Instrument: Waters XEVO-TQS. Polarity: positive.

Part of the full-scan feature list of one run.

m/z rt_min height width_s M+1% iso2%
177.355 0.93 5.0e6 47 - -
143.031 0.97 4.1e6 14 - -
161.282 1.00 5.3e6 61 - -
159.041 1.00 3.6e6 22 - -
130.351 1.04 6.4e6 45 - -
101.725 1.04 5.0e6 37 - -
148.090 1.04 4.5e6 29 - -
203.226 1.04 4.3e6 31 - -
148.282 1.04 3.8e6 16 - -
267.899 1.07 9.1e7 8 - -
267.963 1.07 8.9e7 8 - -
267.771 1.07 7.6e7 8 - -
267.707 1.07 6.6e7 8 - -
267.643 1.07 5.6e7 8 - -
267.579 1.07 3.8e7 8 - -
136.179 1.07 2.1e7 8 - -
136.371 1.07 2.1e7 10 - -
268.732 1.07 1.9e7 8 - -
136.115 1.07 1.9e7 8 - -
135.859 1.07 1.9e7 10 - -
136.243 1.07 1.8e7 6 - -
135.795 1.07 1.7e7 8 - -
135.923 1.07 1.6e7 8 - -
136.051 1.07 1.6e7 10 - -
135.987 1.07 1.4e7 8 - -
267.515 1.07 1.4e7 8 - -
136.307 1.07 1.2e7 14 - -
101.853 1.07 6.6e6 39 - -
102.046 1.07 6.6e6 39 - -
102.238 1.07 6.1e6 47 - -
87.188 1.07 5.2e6 47 - -
87.252 1.07 4.3e6 39 - -
134.002 1.07 4.0e6 33 - -
268.091 1.10 9.8e7 8 - -
268.284 1.10 9.1e7 8 - -
268.028 1.10 8.8e7 8 - -
268.156 1.10 8.7e7 8 - -
268.220 1.10 8.7e7 8 - -
267.835 1.10 8.1e7 8 - -
268.348 1.10 8.0e7 8 - -
268.412 1.10 7.4e7 8 - -
268.476 1.10 7.0e7 8 - -
268.540 1.10 5.5e7 8 - -
268.604 1.10 4.6e7 8 - -
268.668 1.10 2.6e7 8 - -
268.796 1.10 1.8e7 8 - -
269.116 1.10 1.5e7 8 - -
269.436 1.10 1.3e7 10 - -
152.124 1.10 1.2e7 8 - -
152.060 1.10 8.6e6 12 - -
110.947 1.10 6.8e6 33 - -
101.789 1.10 6.4e6 43 - -
224.485 1.10 6.2e6 41 - -
161.154 1.10 5.8e6 88 - -
110.883 1.10 5.8e6 41 - -
102.302 1.10 5.7e6 47 - -
223.909 1.10 5.4e6 43 - -
101.982 1.10 4.9e6 55 - -
110.819 1.10 4.8e6 51 - -
142.967 1.10 4.3e6 22 - -
110.691 1.10 4.3e6 43 - -
134.066 1.10 3.9e6 12 - -
151.996 1.14 1.2e7 10 - -
152.253 1.14 1.2e7 10 - -
151.932 1.14 1.2e7 8 - -
151.804 1.14 1.1e7 8 - -
151.740 1.14 1.1e7 8 - -
151.868 1.14 1.1e7 10 - -
152.189 1.14 1.0e7 12 - -
152.317 1.14 1.0e7 10 - -
151.676 1.14 9.8e6 8 - -
152.381 1.14 7.9e6 8 - -
102.174 1.14 7.7e6 55 - -
111.203 1.14 7.7e6 43 - -
151.612 1.14 7.1e6 8 - -
101.917 1.14 6.9e6 45 - -
111.011 1.14 5.8e6 31 - -
87.380 1.14 4.7e6 22 - -
202.713 1.14 4.3e6 37 - -
86.868 1.14 4.3e6 14 - -
148.794 1.14 4.3e6 43 - -
313.105 1.17 1.3e8 6 - -
312.849 1.17 1.3e8 6 - -
313.041 1.17 1.3e8 6 - -
313.233 1.17 1.2e8 6 - -
312.913 1.17 1.2e8 8 - -
313.169 1.17 1.2e8 8 - -
312.977 1.17 1.2e8 6 - -
313.297 1.17 1.2e8 6 - -
312.785 1.17 1.1e8 6 - -
313.361 1.17 1.1e8 6 - -
313.425 1.17 1.0e8 6 - -
312.721 1.17 1.0e8 6 - -
313.489 1.17 9.4e7 6 - -
312.657 1.17 9.4e7 6 - -
313.553 1.17 8.0e7 6 - -
312.593 1.17 7.9e7 6 - -
313.617 1.17 6.0e7 6 - -
312.529 1.17 4.7e7 6 - -
313.681 1.17 4.2e7 6 - -
313.745 1.17 2.9e7 6 - -
314.130 1.17 2.6e7 6 - -
313.938 1.17 2.4e7 6 - -
314.386 1.17 1.8e7 6 - -
130.864 1.17 1.4e7 39 - -
131.056 1.17 1.3e7 27 - -
130.928 1.17 1.3e7 35 - -
130.992 1.17 1.3e7 35 - -
131.248 1.17 1.2e7 37 - -
130.800 1.17 1.2e7 35 - -
131.120 1.17 1.2e7 35 - -
130.672 1.17 9.3e6 43 - -
130.736 1.17 8.9e6 51 - -
271.101 1.17 7.6e6 14 - -
111.075 1.17 6.7e6 43 - -
130.543 1.17 6.5e6 35 - -
111.139 1.17 6.5e6 45 - -
111.267 1.17 5.9e6 41 - -
270.973 1.17 5.8e6 18 - -
111.331 1.17 5.5e6 20 - -
171.272 1.17 4.8e6 18 - -
83.986 1.17 4.0e6 24 - -
131.184 1.21 1.3e7 39 - -
131.312 1.21 1.2e7 27 - -
131.376 1.21 1.1e7 35 - -
130.608 1.21 7.3e6 45 - -
131.440 1.21 7.3e6 73 - -
149.051 1.21 5.3e6 51 - -
176.907 1.21 5.0e6 29 - -
187.857 1.24 1.5e7 10 - -
188.177 1.24 1.4e7 10 - -
188.113 1.24 1.4e7 10 - -
187.985 1.24 1.3e7 10 - -
188.369 1.24 1.1e7 12 - -
187.601 1.24 1.0e7 10 - -
224.357 1.24 6.4e6 47 - -
224.037 1.24 6.4e6 35 - -
224.101 1.24 6.1e6 49 - -
223.781 1.24 5.4e6 16 - -
223.717 1.24 5.3e6 27 - -
130.479 1.24 5.1e6 61 - -
87.060 1.24 5.0e6 49 - -
110.755 1.24 4.5e6 18 - -
170.887 1.24 3.7e6 35 - -
187.793 1.27 1.7e7 10 - -
187.921 1.27 1.6e7 10 - -
188.241 1.27 1.6e7 10 - -
188.049 1.27 1.5e7 12 - -
188.305 1.27 1.5e7 10 - -
187.729 1.27 1.4e7 10 - -
187.665 1.27 1.2e7 10 - -
188.433 1.27 9.9e6 10 - -
188.497 1.27 8.5e6 8 - -
224.293 1.27 8.2e6 45 - -
205.019 1.27 8.0e6 10 - -
223.845 1.27 5.9e6 31 - -
187.537 1.27 4.6e6 14 - -
170.823 1.27 4.4e6 45 - -
224.165 1.31 5.2e6 57 - -
99.612 1.31 4.3e6 22 - -
177.227 1.31 4.2e6 18 - -
133.809 1.31 4.2e6 14 - -
220.835 1.31 3.9e6 12 - -
221.091 1.31 3.8e6 12 - -
177.099 1.31 3.2e6 29 - -
292.615 1.34 3.9e6 10 - -
222.180 1.34 3.8e6 31 - -
276.159 1.38 8.7e7 8 - -
276.224 1.38 8.5e7 8 - -
276.095 1.38 8.0e7 8 - -
276.352 1.38 7.6e7 8 - -
276.031 1.38 7.5e7 8 - -
276.288 1.38 7.2e7 8 - -
275.903 1.38 7.0e7 8 - -
276.416 1.38 7.0e7 8 - -
275.839 1.38 6.9e7 8 - -
275.967 1.38 6.7e7 8 - -
276.480 1.38 5.7e7 8 - -
275.775 1.38 5.7e7 8 - -
276.544 1.38 5.6e7 8 - -
276.608 1.38 4.7e7 8 - -
275.711 1.38 4.6e7 8 - -
276.672 1.38 3.4e7 8 - -
275.647 1.38 3.2e7 8 - -
276.736 1.38 2.5e7 8 - -
277.248 1.38 1.2e7 6 - -
277.632 1.38 7.5e6 10 - -
223.973 1.38 5.4e6 67 - -
224.421 1.38 5.1e6 24 - -
100.445 1.38 3.7e6 14 - -
88.020 1.38 3.5e6 14 - -
250.162 1.41 6.1e7 8 - -
249.906 1.41 6.0e7 10 - -
250.034 1.41 5.9e7 8 - -
249.970 1.41 5.9e7 8 - -
250.098 1.41 5.8e7 8 - -
250.227 1.41 5.6e7 8 - -
249.842 1.41 5.5e7 8 - -
250.291 1.41 5.1e7 10 - -
249.714 1.41 4.7e7 8 - -
